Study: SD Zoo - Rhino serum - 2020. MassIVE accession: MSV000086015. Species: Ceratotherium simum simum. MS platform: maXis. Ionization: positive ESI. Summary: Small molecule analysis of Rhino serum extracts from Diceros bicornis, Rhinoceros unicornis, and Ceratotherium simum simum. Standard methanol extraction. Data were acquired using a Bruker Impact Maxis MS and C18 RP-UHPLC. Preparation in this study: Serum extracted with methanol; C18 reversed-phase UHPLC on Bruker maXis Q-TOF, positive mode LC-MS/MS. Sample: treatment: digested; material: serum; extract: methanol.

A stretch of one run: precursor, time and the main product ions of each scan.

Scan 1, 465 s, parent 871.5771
≤ 25 %: 375.308. > 25 %: 871.578.

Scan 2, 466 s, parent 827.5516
≤ 25 %: 137.059 253.139 825.456. > 25 %: 827.545.

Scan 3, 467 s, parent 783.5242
≤ 25 %: 123.044 216.924 385.188. > 25 %: 783.523.

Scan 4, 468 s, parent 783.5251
≤ 25 %: 123.040 237.110 781.454. > 25 %: 783.523.

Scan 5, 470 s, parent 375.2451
≤ 25 %: 95.085 133.074 166.045 167.044. > 25 %: 164.040 165.048 375.246.

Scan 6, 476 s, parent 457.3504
≤ 25 %: 98.069 137.056 151.077 165.052 179.074 181.084 223.093 253.110 267.119 269.132 337.158 343.227. > 25 %: 457.351.

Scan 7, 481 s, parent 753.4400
≤ 25 %: 193.086 197.079 223.095 237.114 253.099 255.120 323.150 399.204 425.213 439.193 441.215 481.279 641.317 751.446. > 25 %: 753.439.

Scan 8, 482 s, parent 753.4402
≤ 25 %: 123.041 197.081 201.113 211.095 237.111 273.174 313.244 419.229 441.212 481.287 482.281 495.262 519.262 535.328 641.308 751.449. > 25 %: 753.439.

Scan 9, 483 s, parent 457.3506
≤ 25 %: 121.062 123.042 123.081 137.055 161.097 179.106 195.099 209.079 223.093 235.134 251.130 253.142 267.121 295.157 455.217 455.326. > 25 %: 457.350.

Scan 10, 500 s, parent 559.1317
≤ 25 %: 97.066 121.065 123.041 179.072 181.081 191.030 197.082 209.079 253.101 255.120 286.014 295.150 297.133 299.061 301.213 369.189 556.362 557.280. > 25 %: 559.132.

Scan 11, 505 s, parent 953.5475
> 25 %: 953.541.

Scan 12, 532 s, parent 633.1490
≤ 25 %: 123.040 137.060 158.963 179.105 181.087 193.082 197.078 209.078 237.110 253.144 309.165 311.146 313.157 329.160 341.009 357.068 631.397 631.450. > 25 %: 633.148.

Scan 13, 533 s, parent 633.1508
≤ 25 %: 123.043 124.083 137.094 181.085 184.890 193.084 195.099 197.079 209.077 211.096 237.112 267.118 293.138 295.157 299.064 321.168 329.160 355.066 356.072 357.067 367.169 575.402 631.333 631.448. > 25 %: 633.150.

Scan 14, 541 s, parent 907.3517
≤ 25 %: 137.058 195.105 209.080 255.113 369.203. > 25 %: 907.353.

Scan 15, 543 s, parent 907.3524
≤ 25 %: 181.083 197.082 279.122 365.196 485.154 588.557. > 25 %: 907.348.

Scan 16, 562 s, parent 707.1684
≤ 25 %: 123.043 137.056 181.086 193.082 195.104 200.860 209.077 223.061 223.098 242.843 253.105 255.123 263.123 301.059 323.147 329.160 351.183 355.072 356.069 357.070 361.024 367.174 373.101 377.157 383.202 403.194 419.186. > 25 %: 707.169.

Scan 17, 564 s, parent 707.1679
≤ 25 %: 181.082 195.099 197.077 223.066 237.108 239.125 255.120 285.011 287.006 293.139 299.065 301.060 307.149 329.158 337.169 345.153 347.254 355.075 356.069 357.072 358.068 359.065 360.038 361.034 371.107 375.107 705.393. > 25 %: 707.170.

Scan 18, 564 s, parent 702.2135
≤ 25 %: 137.060 181.082 195.100 197.078 211.096 225.044 237.110 239.129 255.119 285.009 297.082 300.068 323.147 357.065 360.029 361.028 372.103 385.187. > 25 %: 123.042 223.063 281.052 299.060 341.019 355.070 356.069 359.031 371.100 429.085.

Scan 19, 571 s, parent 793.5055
≤ 25 %: 123.043 137.059 181.082 184.890 197.080 197.117 221.117 237.110 251.127 253.115 267.125 295.155 311.144 313.240 325.158 341.161 387.208 407.275 411.201 459.222 481.277 482.286 535.341 681.380 682.395 791.418 791.556. > 25 %: 793.508.

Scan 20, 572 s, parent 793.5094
≤ 25 %: 123.043 137.056 181.081 197.084 251.128 267.117 271.118 295.124 295.147 313.243 320.902 329.160 341.158 367.175 369.155 390.297 400.219 435.198 481.278 482.277 535.324 681.378 682.386 791.351 791.414 791.522 791.596. > 25 %: 793.507.

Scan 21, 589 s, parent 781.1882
≤ 25 %: 123.039 137.056 139.073 164.083 179.067 181.084 197.080 211.092 225.055 237.109 269.143 271.115 301.062 307.153 323.149 327.174 355.072 356.069 357.065 359.031 361.028 369.190 373.103 381.195 383.168 383.204 431.095. > 25 %: 781.186.

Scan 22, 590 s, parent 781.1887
≤ 25 %: 123.041 137.058 179.068 195.099 197.078 209.081 211.093 223.062 237.113 267.121 269.135 282.053 285.012 287.015 295.118 299.061 300.060 307.157 323.149 342.020 355.069 356.067 357.066 359.031 373.100 374.088 431.086. > 25 %: 781.188.

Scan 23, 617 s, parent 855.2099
≤ 25 %: 123.041 181.085 195.101 197.078 209.080 211.095 237.112 251.125 253.137 297.134 299.064 311.147 341.159 355.066 356.070 357.067 359.061 361.028 367.183 385.187 425.209 441.205 447.121 457.225 459.226 853.426 853.464. > 25 %: 855.209.

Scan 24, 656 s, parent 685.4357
≤ 25 %: 123.041 137.058 181.082 195.097 197.079 209.077 211.095 221.115 223.092 226.951 237.112 251.128 253.141 255.121 295.155 311.141 323.145 329.159 337.156 341.157 351.180 367.177 369.192 381.194 385.184 425.208 683.433. > 25 %: 685.436.

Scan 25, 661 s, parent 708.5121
≤ 25 %: 123.041 137.059 181.083 193.084 195.097 197.079 209.077 211.093 216.923 237.109 255.120 309.167 311.149 329.154 351.177 369.190 381.191 439.212 496.267 609.399 705.377. > 25 %: 495.269 551.329 552.332 607.392 608.399 663.457 664.454.

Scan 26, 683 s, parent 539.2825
≤ 25 %: 123.041 137.056 177.089 179.107 181.084 193.084 195.101 209.077 221.114 223.098 235.131 237.109 251.126 267.121 281.294 283.284 293.134 295.150 299.305 300.309 309.165 311.149 351.178 409.216 537.261 537.300 539.279. > 25 %: 282.279.

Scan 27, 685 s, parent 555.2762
≤ 25 %: 158.964 177.089 216.923 221.113 223.095 253.105 263.126 309.168 311.145 351.174. > 25 %: 121.062 123.041 137.058 179.069 181.083 193.085 195.098 197.078 209.080 235.129 237.110 251.124 267.122 295.151 323.145 552.639 553.285 555.274.

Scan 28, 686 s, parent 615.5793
≤ 25 %: 123.040 137.057 165.054 177.089 179.068 181.084 193.085 195.095 197.077 209.078 216.922 235.128 237.108 238.114 251.126 253.104 267.118 295.150 309.169 311.146 323.144 329.154 351.179 367.170 369.188 427.226 613.309. > 25 %: 615.578.

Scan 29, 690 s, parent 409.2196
≤ 25 %: 123.041 125.021 149.055 177.089 178.093 179.104 181.084 183.060 193.083 205.044 205.083 209.077 221.112 235.129 238.114 277.138 291.158 293.139 295.153 349.166 349.196 407.203. > 25 %: 179.067 195.099 223.094 237.109 351.178 409.222.

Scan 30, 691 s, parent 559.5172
≤ 25 %: 90.976 123.041 132.987 137.057 158.963 179.066 181.083 183.061 195.100 197.076 203.103 209.078 211.092 223.094 235.133 237.110 239.123 251.125 255.122 283.115 295.150 309.167 311.149 353.199 357.154 367.212 557.406. > 25 %: 559.517.

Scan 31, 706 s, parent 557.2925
≤ 25 %: 132.986 193.083 209.081 216.920 221.113 226.949 267.121 269.135 283.119 295.109 309.165 369.188. > 25 %: 123.041 137.058 158.963 179.068 181.084 195.101 197.078 223.095 235.132 237.109 251.125 255.122 295.151 311.146 555.283 557.287.

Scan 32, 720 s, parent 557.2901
> 25 %: 90.977 123.041 137.058 158.963 177.089 179.069 181.083 193.084 195.097 197.077 209.079 216.923 223.094 226.953 235.129 237.109 239.122 251.124 253.101 253.140 265.101 267.119 293.173 295.153 309.167 351.182 555.279 557.297.

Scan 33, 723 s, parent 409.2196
≤ 25 %: 90.977 137.058 163.074 179.104 181.083 193.085 195.100 197.079 205.042 209.079 223.095 235.095 235.129 251.123 265.101 277.138 279.157 291.164 293.141 295.148 349.164 349.197 351.177 407.202. > 25 %: 123.041 179.068 237.110 409.220.
